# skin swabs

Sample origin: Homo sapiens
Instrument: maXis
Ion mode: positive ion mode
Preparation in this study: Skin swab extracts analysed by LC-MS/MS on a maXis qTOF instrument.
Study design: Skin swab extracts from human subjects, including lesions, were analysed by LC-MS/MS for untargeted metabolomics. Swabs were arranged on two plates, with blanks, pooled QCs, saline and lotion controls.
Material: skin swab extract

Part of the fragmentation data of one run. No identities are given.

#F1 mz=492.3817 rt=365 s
data = [
    (254.2462,999),
    (492.3878,239),
    (255.2513,199),
    (442.1993,22),
    (212.2355,22)
]

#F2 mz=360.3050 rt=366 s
data = [
    (254.2483,999),
    (255.2522,76),
    (123.1117,73),
    (143.1052,59),
    (321.2101,53),
    (256.2430,49),
    (241.2354,46),
    (241.2177,45),
    (317.2029,45),
    (316.2052,42),
    (145.0982,40),
    (115.1161,37),
    (269.0999,34),
    (301.2576,33)
]

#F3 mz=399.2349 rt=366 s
data = [
    (319.2845,999),
    (320.2840,398),
    (227.1270,332),
    (151.0996,275),
    (152.0998,239),
    (133.0842,227),
    (286.7004,222),
    (125.0648,176),
    (254.1193,174),
    (157.0834,171),
    (226.2119,163),
    (308.2556,150),
    (255.0040,138),
    (245.0900,133)
]

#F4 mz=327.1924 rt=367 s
data = [
    (327.1933,999),
    (310.3150,251),
    (199.0369,137),
    (219.1393,137),
    (255.1051,134),
    (91.0575,130),
    (217.1133,130),
    (173.1233,127),
    (247.1642,122),
    (305.0842,122),
    (290.1564,86),
    (117.1020,78),
    (213.0341,68),
    (198.1537,49)
]

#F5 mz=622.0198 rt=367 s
data = [
    (620.4225,999),
    (393.9783,394),
    (309.9526,370),
    (133.0857,341),
    (619.3989,326),
    (475.9903,290),
    (603.4058,258),
    (379.2011,242),
    (540.0236,242),
    (604.4098,222),
    (293.2222,213),
    (458.0058,209),
    (492.7575,205),
    (149.0600,198)
]

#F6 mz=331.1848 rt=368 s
data = [
    (331.1882,999),
    (203.1047,190),
    (229.1183,62),
    (225.1257,36),
    (215.1052,34),
    (243.1349,33),
    (285.1846,25),
    (241.1187,24),
    (273.2213,23),
    (189.0920,21),
    (175.0731,20),
    (213.1302,20),
    (286.1818,19),
    (175.1102,17)
]

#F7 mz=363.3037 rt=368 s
data = [
    (363.3084,999),
    (195.1219,401),
    (133.0870,252),
    (230.1687,146),
    (208.1693,142),
    (323.1663,133),
    (207.1370,130),
    (255.2105,112),
    (324.3660,108),
    (193.1575,102),
    (303.1656,99),
    (179.0663,98),
    (345.2274,98),
    (361.2353,93)
]

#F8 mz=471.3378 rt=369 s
data = [
    (471.3436,999),
    (409.3133,958),
    (435.3247,753),
    (453.3372,747),
    (410.3148,464),
    (160.1142,378),
    (407.3285,365),
    (213.1581,332),
    (261.1852,314),
    (455.3513,312),
    (469.3243,293),
    (90.0681,279),
    (247.1634,273),
    (131.1111,240)
]

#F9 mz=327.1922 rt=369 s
data = [
    (185.0222,999),
    (91.0835,593),
    (202.9300,580),
    (265.1008,541),
    (221.2285,471),
    (308.1988,464),
    (248.0831,458),
    (171.0156,451),
    (207.1140,412),
    (285.1551,374),
    (285.2714,329),
    (310.1471,329),
    (267.2636,283),
    (325.2161,213)
]

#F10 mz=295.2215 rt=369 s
data = [
    (277.2152,999),
    (251.1845,463),
    (295.2210,403),
    (279.2375,267),
    (102.0797,229),
    (170.1889,200),
    (209.1288,180),
    (182.0692,178),
    (272.0757,178),
    (207.1502,176),
    (221.1127,176),
    (99.0790,171),
    (167.0910,171),
    (237.1062,171)
]

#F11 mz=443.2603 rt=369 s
data = [
    (363.3083,999),
    (364.3092,208),
    (195.1197,114),
    (89.0577,38),
    (365.3122,30),
    (133.0841,29),
    (196.1279,23),
    (399.2514,21),
    (407.3369,21),
    (427.3029,21)
]

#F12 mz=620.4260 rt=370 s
data = [
    (620.4310,999),
    (233.1862,162),
    (603.4077,151),
    (133.0841,137),
    (277.2130,129),
    (604.4164,55),
    (561.3892,50),
    (472.3513,46),
    (209.1143,44),
    (271.6959,39),
    (540.0047,34),
    (134.0819,33),
    (618.4169,32),
    (473.3611,31)
]

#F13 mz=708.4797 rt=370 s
data = [
    (708.4879,999),
    (233.1862,146),
    (706.4506,113),
    (277.2120,111),
    (219.1282,93),
    (424.3765,81),
    (177.1091,74),
    (133.0839,64),
    (380.1734,63),
    (175.1078,61),
    (321.2360,61),
    (561.4128,57),
    (131.1074,56),
    (691.4525,53)
]

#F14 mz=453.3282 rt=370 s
data = [
    (247.1680,999),
    (453.3274,922),
    (205.1562,464),
    (219.1711,376),
    (201.1604,338),
    (235.1714,278),
    (451.2810,237),
    (177.1240,234),
    (450.2810,232),
    (436.3240,204),
    (219.2731,181),
    (451.3837,176),
    (161.1307,175),
    (117.0886,173)
]

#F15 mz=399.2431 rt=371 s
data = [
    (399.2489,999),
    (299.1610,759),
    (199.0715,521),
    (101.0933,239),
    (271.1511,145),
    (300.1611,125),
    (383.2757,117),
    (143.0097,71),
    (93.0711,64),
    (201.1292,63),
    (122.0679,62),
    (272.1560,57),
    (121.0606,56),
    (119.0837,55)
]

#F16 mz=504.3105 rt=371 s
data = [
    (407.3338,999),
    (424.3622,803),
    (408.3392,281),
    (425.3650,228),
    (239.1474,125),
    (133.0851,87),
    (195.1215,67),
    (89.0590,60),
    (177.1104,41),
    (240.1538,37),
    (83.0863,35),
    (468.2898,33),
    (250.8082,33),
    (440.1572,31)
]

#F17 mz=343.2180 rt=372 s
data = [
    (325.2137,999),
    (343.2191,731),
    (341.2072,488),
    (163.0749,267),
    (326.1823,132),
    (326.2293,123),
    (219.2069,118),
    (341.2717,112),
    (258.0536,111),
    (125.1263,93),
    (240.2287,87),
    (145.1019,81),
    (303.2287,76),
    (341.1598,76)
]

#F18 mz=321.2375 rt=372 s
data = [
    (275.2375,999),
    (303.2333,642),
    (321.2382,444),
    (257.2245,443),
    (273.2156,416),
    (191.1407,300),
    (276.2356,231),
    (304.2367,230),
    (274.2165,220),
    (149.1307,212),
    (319.2305,201),
    (201.1597,160),
    (123.1217,140),
    (193.1547,133)
]

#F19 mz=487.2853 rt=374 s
data = [
    (407.3340,999),
    (408.3377,373),
    (239.1453,181),
    (133.0840,149),
    (227.1983,135),
    (257.2469,124),
    (89.0589,104),
    (365.1434,86),
    (471.3418,80),
    (177.1068,65),
    (485.3016,60),
    (201.1621,58),
    (191.9585,44),
    (310.3122,43)
]

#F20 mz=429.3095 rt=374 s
data = [
    (427.3804,999),
    (227.1868,840),
    (177.1115,740),
    (409.3414,728),
    (313.2203,646),
    (162.1344,593),
    (218.1920,582),
    (368.3106,576),
    (113.0984,546),
    (191.1843,529),
    (223.1490,523),
    (361.1646,523),
    (350.2975,511),
    (398.1387,488)
]

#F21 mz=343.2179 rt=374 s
data = [
    (325.2115,999),
    (343.2204,614),
    (326.2134,245),
    (327.2163,51),
    (325.2717,42),
    (170.1189,40),
    (131.0854,37),
    (259.0448,34),
    (303.2347,33),
    (315.2325,32),
    (159.0082,32),
    (341.2017,30),
    (226.2181,29),
    (134.0996,28)
]

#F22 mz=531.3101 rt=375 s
data = [
    (451.3606,999),
    (452.3644,237),
    (133.0859,195),
    (283.1726,107),
    (177.1108,67),
    (453.3644,56),
    (265.1629,47),
    (302.2850,44),
    (516.3574,42),
    (529.3197,40),
    (266.1654,37),
    (257.2456,33),
    (473.3709,31),
    (89.0552,28)
]

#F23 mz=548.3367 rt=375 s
data = [
    (468.3875,999),
    (451.3623,470),
    (469.3905,445),
    (452.3709,154),
    (228.1228,141),
    (133.0842,130),
    (177.1109,81),
    (283.1758,74),
    (470.3979,58),
    (257.2469,53),
    (473.3546,46),
    (545.8716,42),
    (548.3447,42),
    (229.1238,40)
]

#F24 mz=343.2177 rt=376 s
data = [
    (325.2117,999),
    (326.2180,346),
    (121.0293,83),
    (311.0440,68),
    (177.1285,65),
    (327.2058,61),
    (341.1653,56),
    (326.0653,51),
    (226.2100,48),
    (275.1252,48),
    (303.2260,47),
    (341.2602,47),
    (283.0652,43),
    (325.3201,43)
]

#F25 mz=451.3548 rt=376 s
data = [
    (227.1987,999),
    (449.2873,592),
    (133.0867,214),
    (95.0849,158),
    (228.2034,128),
    (89.0607,105),
    (183.1720,94),
    (164.8703,69),
    (205.1447,64),
    (219.0674,64),
    (227.2363,61),
    (78.0071,59),
    (182.0561,56),
    (174.0729,54)
]

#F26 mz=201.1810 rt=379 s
data = [
    (201.1833,999),
    (103.0745,188),
    (89.0623,145),
    (111.0814,72),
    (117.0936,46),
    (139.1189,34),
    (118.0912,31),
    (183.1793,31),
    (181.1558,29),
    (102.0639,27),
    (141.1310,27),
    (115.9801,22),
    (97.0632,17)
]

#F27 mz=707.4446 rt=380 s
data = [
    (705.4728,999),
    (587.4120,960),
    (704.4985,812),
    (133.0847,505),
    (607.4299,504),
    (628.4829,232),
    (89.0568,223),
    (588.4140,214),
    (606.4145,179),
    (301.1410,170),
    (247.2043,166),
    (227.1997,165),
    (407.2659,160),
    (221.1347,153)
]

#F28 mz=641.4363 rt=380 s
data = [
    (561.3929,999),
    (639.4041,795),
    (227.1986,595),
    (562.3991,264),
    (228.2034,105),
    (563.4048,45),
    (133.0811,32),
    (99.0784,31),
    (482.2753,29),
    (259.2250,28),
    (175.0926,27),
    (177.1148,24),
    (376.1963,24),
    (229.2076,23)
]

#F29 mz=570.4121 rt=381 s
data = [
    (227.1985,999),
    (570.4185,552),
    (553.3909,232),
    (228.2019,188),
    (554.3979,92),
    (133.0852,42),
    (177.1115,25),
    (555.4086,23),
    (89.0584,21)
]

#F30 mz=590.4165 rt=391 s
data = [
    (573.3994,999),
    (291.2299,387),
    (574.4039,312),
    (133.0853,205),
    (177.1098,152),
    (165.0896,113),
    (292.2370,111),
    (121.0657,106),
    (149.0939,103),
    (575.4035,102),
    (247.2009,98),
    (447.2637,71),
    (131.0722,63),
    (588.4011,49)
]

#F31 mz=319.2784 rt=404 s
data = [
    (151.0950,999),
    (319.2822,322),
    (89.0592,313),
    (133.0849,172),
    (257.2476,72),
    (152.0961,45),
    (170.1943,42),
    (113.1313,36),
    (213.2145,26),
    (106.0440,21),
    (215.1877,21)
]

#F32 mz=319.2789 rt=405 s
data = [
    (301.2149,999),
    (151.0936,883),
    (319.2829,526),
    (151.1711,390),
    (219.1356,332),
    (317.2048,282),
    (85.0977,280),
    (255.2094,277),
    (211.0656,252),
    (288.1562,235),
    (134.0876,227),
    (199.1488,224),
    (166.1381,219),
    (133.0841,213)
]

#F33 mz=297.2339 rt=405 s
data = [
    (297.2380,999),
    (175.1492,252),
    (83.0907,232),
    (257.2509,176),
    (123.1137,174),
    (97.0997,159),
    (165.1656,124),
    (255.2692,124),
    (239.2293,121),
    (254.2828,119),
    (110.1057,116),
    (263.2281,102),
    (109.1004,94),
    (179.1784,90)
]

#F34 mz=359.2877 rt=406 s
data = [
    (359.2907,999),
    (341.2843,923),
    (109.1033,311),
    (135.1177,231),
    (189.1591,213),
    (191.1437,180),
    (323.2708,178),
    (163.1506,169),
    (205.1543,169),
    (81.0701,164),
    (245.1853,152),
    (173.1283,142),
    (113.0907,134),
    (256.2542,133)
]

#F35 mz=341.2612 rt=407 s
data = [
    (133.0883,999),
    (89.0620,696),
    (246.1883,675),
    (298.2664,655),
    (240.2250,577),
    (165.1222,556),
    (248.8056,542),
    (213.1805,521),
    (339.2469,457),
    (181.0171,450),
    (295.2242,436),
    (131.0897,338),
    (149.1317,288),
    (185.0283,267)
]

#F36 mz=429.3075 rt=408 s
data = [
    (329.1880,999),
    (427.2106,407),
    (89.0552,314),
    (177.1115,286),
    (188.1026,234),
    (133.0853,220),
    (411.3311,206),
    (329.6891,188),
    (161.1276,154),
    (113.1321,147),
    (315.1470,138),
    (295.1017,132),
    (271.1559,128),
    (312.3004,126)
]

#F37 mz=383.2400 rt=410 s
data = [
    (107.0699,999),
    (303.2879,343),
    (187.0242,334),
    (381.3336,122),
    (89.0609,84),
    (108.0747,76),
    (207.0145,54),
    (293.1417,54),
    (201.0895,46),
    (197.2243,44),
    (274.1676,42),
    (285.1587,42),
    (303.1043,42),
    (205.0336,39)
]

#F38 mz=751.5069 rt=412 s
data = [
    (751.5167,999),
    (749.5050,37),
    (748.5586,26),
    (750.0058,24),
    (205.1503,21),
    (133.0839,18),
    (342.2365,14),
    (374.2350,13),
    (527.3761,12),
    (220.1203,12),
    (247.2056,12),
    (511.3437,12),
    (215.1944,12),
    (265.1721,11)
]

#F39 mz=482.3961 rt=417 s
data = [
    (283.1735,999),
    (284.1769,192),
    (465.3740,132),
    (133.0845,128),
    (89.0599,108),
    (177.1105,75),
    (466.3766,63),
    (134.0870,25),
    (283.2245,23),
    (195.1233,22)
]

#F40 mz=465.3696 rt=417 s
data = [
    (283.1727,999),
    (133.0853,427),
    (89.0604,183),
    (284.1758,142),
    (177.1081,98),
    (369.2884,73),
    (239.1467,66),
    (449.2516,61),
    (90.0639,40),
    (151.0962,39),
    (465.3650,39),
    (195.1283,36),
    (229.2179,34),
    (370.3013,28)
]

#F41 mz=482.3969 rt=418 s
data = [
    (283.1732,999),
    (482.4023,477),
    (133.0846,232),
    (465.3752,175),
    (284.1758,85),
    (177.1104,84),
    (89.0573,77),
    (466.3731,72),
    (401.2340,35),
    (479.4012,34),
    (465.3319,33),
    (130.0840,28),
    (284.2126,25),
    (133.1090,24)
]

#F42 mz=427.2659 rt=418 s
data = [
    (347.3130,999),
    (151.0950,397),
    (348.3197,188),
    (133.0831,90),
    (152.0994,75),
    (425.3479,73),
    (349.3188,58),
    (89.0629,52),
    (187.1439,45),
    (260.2619,24),
    (285.2831,24),
    (107.0678,24),
    (233.2065,22),
    (167.1394,22)
]

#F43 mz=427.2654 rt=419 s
data = [
    (347.3145,999),
    (348.3174,172),
    (151.0941,163),
    (133.0853,127),
    (89.0601,75),
    (425.3418,34),
    (285.2866,26),
    (125.1404,25),
    (152.0980,24),
    (408.1850,22),
    (141.1639,21),
    (347.3965,21)
]

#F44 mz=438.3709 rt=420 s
data = [
    (239.1471,999),
    (416.1841,488),
    (398.1803,478),
    (421.3476,356),
    (418.1886,270),
    (201.1675,256),
    (133.1010,245),
    (277.0721,230),
    (147.0990,225),
    (245.2211,211),
    (280.0906,192),
    (282.1029,173),
    (179.0109,169),
    (192.1352,166)
]

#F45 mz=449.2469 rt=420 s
data = [
    (369.2982,999),
    (370.3019,251),
    (297.2975,52),
    (296.3039,37),
    (447.3138,32),
    (371.2917,27),
    (221.1370,26),
    (177.1118,24),
    (305.1121,21),
    (215.1992,20)
]

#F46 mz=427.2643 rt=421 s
data = [
    (347.3181,999),
    (151.0956,322),
    (425.3374,223),
    (89.0606,155),
    (348.3220,113),
    (424.3599,81),
    (349.3148,73),
    (388.2856,63),
    (112.0649,56),
    (105.0612,55),
    (425.3743,55),
    (221.1521,54),
    (271.1538,49),
    (313.1065,47)
]

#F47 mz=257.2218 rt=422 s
data = [
    (257.2253,999),
    (161.1327,228),
    (175.1479,159),
    (97.1032,88),
    (147.1149,78),
    (135.1136,72),
    (201.1651,54),
    (95.0848,52),
    (133.0979,43),
    (93.0718,35),
    (159.1145,33),
    (187.1489,30),
    (176.1589,30),
    (179.9636,26)
]

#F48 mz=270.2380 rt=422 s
data = [
    (229.2162,999),
    (211.2017,375),
    (141.1217,185),
    (158.1038,138),
    (193.1933,127),
    (268.2588,123),
    (212.1189,100),
    (226.2489,90),
    (243.2108,55),
    (97.1012,20)
]

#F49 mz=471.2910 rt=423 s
data = [
    (391.3398,999),
    (392.3453,222),
    (195.1195,114),
    (133.0843,69),
    (393.3463,44),
    (469.3145,43),
    (177.1084,30),
    (89.0576,28),
    (285.2685,27),
    (294.2132,23),
    (323.2317,22),
    (189.1457,21),
    (172.9294,21)
]

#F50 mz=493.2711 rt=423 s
data = [
    (413.3211,999),
    (414.3238,238),
    (133.0849,70),
    (415.3443,32),
    (89.0586,26),
    (391.3339,22),
    (491.2811,22)
]

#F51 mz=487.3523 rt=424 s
data = [
    (487.3584,999),
    (391.3410,558),
    (408.3691,136),
    (392.3360,90),
    (195.1181,80),
    (485.3142,75),
    (409.3723,72),
    (102.0607,61),
    (187.1523,55),
    (291.2232,51),
    (271.1548,50),
    (233.1328,50),
    (284.1797,49),
    (485.0872,49)
]

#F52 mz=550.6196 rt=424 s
data = [
    (550.6244,999),
    (547.8671,153),
    (547.3661,119),
    (548.3556,98),
    (298.3409,83),
    (413.3170,63),
    (133.0869,57),
    (509.2500,38),
    (89.0593,32),
    (548.6151,31),
    (299.3480,31),
    (131.0579,28),
    (177.1093,27),
    (117.0883,25)
]

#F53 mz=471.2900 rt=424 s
data = [
    (391.3405,999),
    (392.3434,313),
    (195.1225,176),
    (133.0837,132),
    (89.0584,67),
    (177.1112,59),
    (393.3460,23)
]

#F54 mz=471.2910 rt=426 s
data = [
    (391.3411,999),
    (392.3492,347),
    (195.1222,201),
    (373.2184,103),
    (177.1071,69),
    (111.1204,68),
    (405.3169,66),
    (350.1807,54),
    (163.0984,51),
    (178.1236,50),
    (356.2596,49),
    (151.0958,48),
    (153.1207,46),
    (257.2443,45)
]

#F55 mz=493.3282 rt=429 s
data = [
    (133.0847,999),
    (89.0594,869),
    (232.1285,450),
    (273.2386,314),
    (177.1109,305),
    (413.2934,278),
    (395.2274,275),
    (353.2197,255),
    (421.2503,240),
    (188.1042,235),
    (491.3065,220),
    (491.7869,211),
    (141.1584,180),
    (455.3428,180)
]

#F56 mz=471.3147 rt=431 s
data = [
    (133.0863,999),
    (89.0623,566),
    (177.1117,521),
    (373.2102,454),
    (468.2784,335),
    (113.1330,313),
    (173.1337,291),
    (221.1572,277),
    (210.1143,272),
    (359.2082,268),
    (103.0750,265),
    (194.1210,263),
    (272.1517,256),
    (288.1413,249)
]

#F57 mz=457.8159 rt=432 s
data = [
    (133.0870,999),
    (103.0751,840),
    (205.1523,758),
    (351.2021,637),
    (449.2997,562),
    (89.0613,539),
    (161.1290,449),
    (147.1021,443),
    (235.1544,437),
    (287.1457,417),
    (229.2135,408),
    (263.1829,403),
    (455.3484,356),
    (304.3274,348)
]

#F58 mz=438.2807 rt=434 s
data = [
    (133.0835,999),
    (147.1023,928),
    (221.1535,565),
    (426.2194,550),
    (419.3302,525),
    (287.2274,504),
    (201.0219,489),
    (398.2562,469),
    (171.1790,449),
    (418.1901,429),
    (253.1144,424),
    (400.1887,424),
    (205.1709,414),
    (235.1647,414)
]

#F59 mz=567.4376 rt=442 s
data = [
    (133.0877,999),
    (371.2238,764),
    (285.2737,702),
    (329.3133,552),
    (327.1982,385),
    (177.1072,350),
    (565.3307,338),
    (287.2868,326),
    (89.0639,281),
    (524.4192,267),
    (117.0883,262),
    (141.1252,255),
    (293.2278,247),
    (459.2791,243)
]

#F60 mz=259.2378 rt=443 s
data = [
    (259.2406,999),
    (177.1633,894),
    (189.1626,469),
    (178.1641,126),
    (190.1659,102),
    (163.1475,67),
    (149.1292,43),
    (133.1007,33),
    (121.1015,31),
    (203.1747,28),
    (135.1179,26),
    (123.1161,24),
    (105.1016,19),
    (139.0531,18)
]

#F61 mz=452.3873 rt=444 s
data = [
    (435.3661,999),
    (436.3706,291),
    (452.3927,166),
    (133.0847,99),
    (239.1484,99),
    (89.0592,42),
    (391.3424,40),
    (437.3759,39),
    (329.2977,30),
    (177.1140,23),
    (285.2794,21)
]

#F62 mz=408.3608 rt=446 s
data = [
    (391.3410,999),
    (392.3450,280),
    (195.1191,175),
    (133.0870,147),
    (347.3148,137),
    (151.0952,121),
    (89.0582,59),
    (177.1125,45),
    (196.1232,39),
    (87.0552,35),
    (347.2569,31),
    (197.1297,29),
    (348.3085,26),
    (393.3473,26)
]

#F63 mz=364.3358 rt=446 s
data = [
    (347.3143,999),
    (151.0953,553),
    (133.0859,142),
    (348.3161,132),
    (89.0595,74),
    (364.3387,64),
    (152.1013,62),
    (285.2859,52),
    (259.2399,50),
    (221.1490,41),
    (247.1875,37),
    (195.1221,30),
    (99.1116,29),
    (349.3235,29)
]

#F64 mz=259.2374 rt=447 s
data = [
    (259.2408,999),
    (177.1629,803),
    (189.1624,427),
    (135.1163,133),
    (178.1674,101),
    (125.1335,57),
    (190.1651,50),
    (203.1775,22),
    (95.0845,19),
    (149.1315,17)
]

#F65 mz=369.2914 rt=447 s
data = [
    (369.2953,999),
    (327.2285,455),
    (328.2284,113),
    (345.2368,101),
    (329.2253,38),
    (367.2654,32),
    (367.2882,22),
    (196.8864,17),
    (269.1126,15),
    (287.2310,15),
    (347.1842,14),
    (310.2131,13),
    (346.2541,11),
    (351.2278,10)
]

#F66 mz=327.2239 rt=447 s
data = [
    (325.2690,999),
    (137.1280,58),
    (294.1574,55),
    (185.0860,47),
    (267.1473,44),
    (200.0453,41),
    (237.2119,40),
    (165.1556,31),
    (113.0943,31)
]

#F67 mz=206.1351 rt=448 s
data = [
    (206.1373,999),
    (188.1264,161),
    (170.1173,75),
    (113.0617,38),
    (87.0442,31),
    (76.0799,29),
    (151.0954,26),
    (161.1115,25),
    (171.1177,17),
    (189.1259,16)
]

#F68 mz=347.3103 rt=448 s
data = [
    (305.2465,999),
    (259.2418,538),
    (306.2454,272),
    (260.2478,228),
    (177.1614,139),
    (270.2312,84),
    (203.1829,77),
    (133.0866,73),
    (149.1342,66),
    (288.2363,63),
    (164.1471,54),
    (134.0902,53),
    (261.2520,51),
    (89.0623,50)
]

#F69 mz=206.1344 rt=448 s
data = [
    (206.1373,999),
    (170.1169,112),
    (188.1344,61),
    (103.0723,56),
    (181.9793,34),
    (87.0776,31),
    (76.0699,28),
    (102.0543,25),
    (80.9479,22),
    (188.2180,15)
]

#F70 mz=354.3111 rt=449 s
data = [
    (354.3159,999),
    (331.3014,428),
    (313.2914,172),
    (332.3061,128),
    (314.2921,96),
    (99.0645,67),
    (299.2473,66),
    (125.0789,57),
    (205.1687,53),
    (103.0547,52),
    (228.1126,52),
    (330.2935,50),
    (228.0901,50),
    (79.0141,44)
]

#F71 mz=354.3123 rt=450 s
data = [
    (354.3162,999),
    (331.3014,538),
    (313.2880,250),
    (99.0620,187),
    (332.3005,101),
    (177.1317,90),
    (228.1188,88),
    (151.1450,78),
    (224.0907,74),
    (335.2902,66),
    (113.0778,64),
    (167.1022,61),
    (235.2448,61),
    (315.2873,60)
]

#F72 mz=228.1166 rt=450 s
data = [
    (218.0101,999),
    (163.9649,987),
    (188.0852,634)
]

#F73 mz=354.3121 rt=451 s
data = [
    (331.3013,999),
    (313.2916,669),
    (101.0428,640),
    (113.0809,467),
    (331.3353,317),
    (333.3053,308),
    (336.3089,244),
    (314.2914,231),
    (293.2579,227),
    (111.0610,218),
    (332.3080,200),
    (97.0439,194),
    (75.0260,189),
    (329.2840,187)
]

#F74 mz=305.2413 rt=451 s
data = [
    (259.2443,999),
    (177.1634,277),
    (135.1141,245),
    (239.2521,196),
    (261.2596,186),
    (195.1783,184),
    (143.1027,168),
    (244.8690,165),
    (123.1151,147),
    (161.1284,144),
    (162.9025,140),
    (260.2456,137),
    (243.2024,135),
    (149.1255,130)
]

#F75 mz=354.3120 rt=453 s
data = [
    (354.3156,999),
    (331.2997,435),
    (332.3144,275),
    (336.3028,241),
    (289.2903,161),
    (111.1145,153),
    (147.1045,124),
    (99.0609,123),
    (313.2812,120),
    (189.1701,119),
    (338.3424,119),
    (147.0775,106),
    (339.6989,93),
    (101.0369,79)
]

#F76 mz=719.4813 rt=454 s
data = [
    (719.4896,999),
    (716.4616,29),
    (716.9532,27),
    (716.5411,16),
    (717.5127,12),
    (715.5251,12),
    (463.2532,12),
    (283.2617,11),
    (228.1303,8),
    (541.3195,8),
    (439.1038,8),
    (518.3331,8),
    (359.2007,8),
    (698.9965,7)
]

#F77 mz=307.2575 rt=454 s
data = [
    (109.1057,999),
    (121.0961,999),
    (215.1713,966),
    (261.2654,845),
    (135.1115,812),
    (179.1933,681),
    (272.2490,681),
    (294.1120,670),
    (290.2467,637),
    (271.2484,582),
    (152.1518,538)
]

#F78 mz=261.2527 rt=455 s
data = [
    (261.2562,999),
    (191.1777,254),
    (135.1178,252),
    (137.1324,241),
    (109.1004,234),
    (149.1282,230),
    (205.1926,205),
    (111.1173,200),
    (163.1439,167),
    (205.2189,149),
    (83.0850,141),
    (179.1730,138),
    (95.0868,136),
    (123.1206,121)
]

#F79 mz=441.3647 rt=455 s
data = [
    (205.1933,999),
    (191.1766,958),
    (123.1210,789),
    (107.0845,631),
    (247.2392,601),
    (192.1792,557),
    (193.1186,542),
    (115.0777,523),
    (313.2961,490),
    (109.0985,476),
    (95.0863,472),
    (217.1933,450),
    (261.1815,424),
    (151.1506,413)
]

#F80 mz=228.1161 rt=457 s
data = [
    (83.0233,999),
    (223.9906,678),
    (211.1216,623)
]

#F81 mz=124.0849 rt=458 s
data = [
    (124.0870,999),
    (105.9513,37)
]

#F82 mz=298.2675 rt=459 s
data = [
    (257.2469,999),
    (239.2340,313),
    (258.2504,259),
    (240.2450,75),
    (275.2564,74),
    (89.0606,39),
    (131.1042,38),
    (97.1002,35),
    (103.0748,34),
    (201.1706,31),
    (233.2192,28),
    (246.8089,26),
    (81.0717,26),
    (109.1007,26)
]

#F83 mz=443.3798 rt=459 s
data = [
    (425.3766,999),
    (443.3835,808),
    (191.1823,362),
    (135.1144,305),
    (313.1465,294),
    (147.1169,263),
    (426.3808,255),
    (235.2083,252),
    (295.1945,228),
    (441.3842,226),
    (403.2942,217),
    (441.1110,200),
    (267.0651,193),
    (120.0951,191)
]

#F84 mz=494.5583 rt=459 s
data = [
    (494.5633,999),
    (283.2579,76),
    (270.3150,57),
    (135.1015,29),
    (192.1291,28),
    (110.1069,28),
    (369.1282,27),
    (214.9474,26),
    (297.2077,26),
    (329.2544,26),
    (477.3813,26),
    (217.0990,24),
    (235.1516,24),
    (308.2891,23)
]

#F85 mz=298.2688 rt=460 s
data = [
    (257.2460,999),
    (298.2720,398),
    (239.2379,379),
    (258.2477,256),
    (123.1164,119),
    (188.1273,104),
    (240.2401,101),
    (221.2223,100),
    (83.0830,99),
    (155.1056,75),
    (85.0925,72),
    (109.0981,66),
    (137.1279,59),
    (258.2916,58)
]

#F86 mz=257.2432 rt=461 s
data = [
    (257.2464,999),
    (103.0733,162),
    (97.9888,141),
    (115.0703,127),
    (234.9096,119),
    (111.0791,91),
    (139.9897,83),
    (248.0271,79),
    (177.1620,77),
    (98.9167,60),
    (162.8624,58),
    (154.9641,57),
    (255.0110,56),
    (196.8618,55)
]

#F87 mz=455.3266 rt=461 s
data = [
    (455.3283,999),
    (452.5191,145),
    (453.5321,94),
    (193.1263,54),
    (310.2095,44),
    (261.2260,42),
    (177.1120,37),
    (413.2935,32),
    (412.0839,31),
    (453.3474,30),
    (415.2979,29),
    (205.1581,29),
    (191.0228,28),
    (349.1676,28)
]

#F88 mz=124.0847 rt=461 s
data = [
    (124.0862,999),
    (113.9652,62)
]

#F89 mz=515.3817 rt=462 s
data = [
    (103.0751,999),
    (87.0845,766),
    (403.1396,659),
    (185.2097,629),
    (171.1764,598),
    (147.1015,533),
    (245.1285,517),
    (379.3006,517),
    (85.0650,492),
    (229.2239,487),
    (177.1070,477),
    (508.2817,472),
    (475.0919,456),
    (253.1411,451)
]

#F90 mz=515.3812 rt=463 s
data = [
    (515.3885,999),
    (177.1082,75),
    (507.3407,69),
    (133.0887,64),
    (113.1267,54),
    (205.1485,48),
    (513.5113,46),
    (89.0609,46),
    (207.0134,44),
    (188.1023,42),
    (235.1520,40),
    (457.3111,40),
    (103.0737,39),
    (157.1181,36)
]

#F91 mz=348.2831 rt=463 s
data = [
    (307.2597,999),
    (308.2624,211),
    (133.1017,157),
    (251.1981,131),
    (259.2328,130),
    (261.2545,121),
    (165.1640,95),
    (300.0354,95),
    (308.2931,95),
    (191.1779,91),
    (308.2366,87),
    (331.2968,80),
    (309.2693,74),
    (216.1811,73)
]
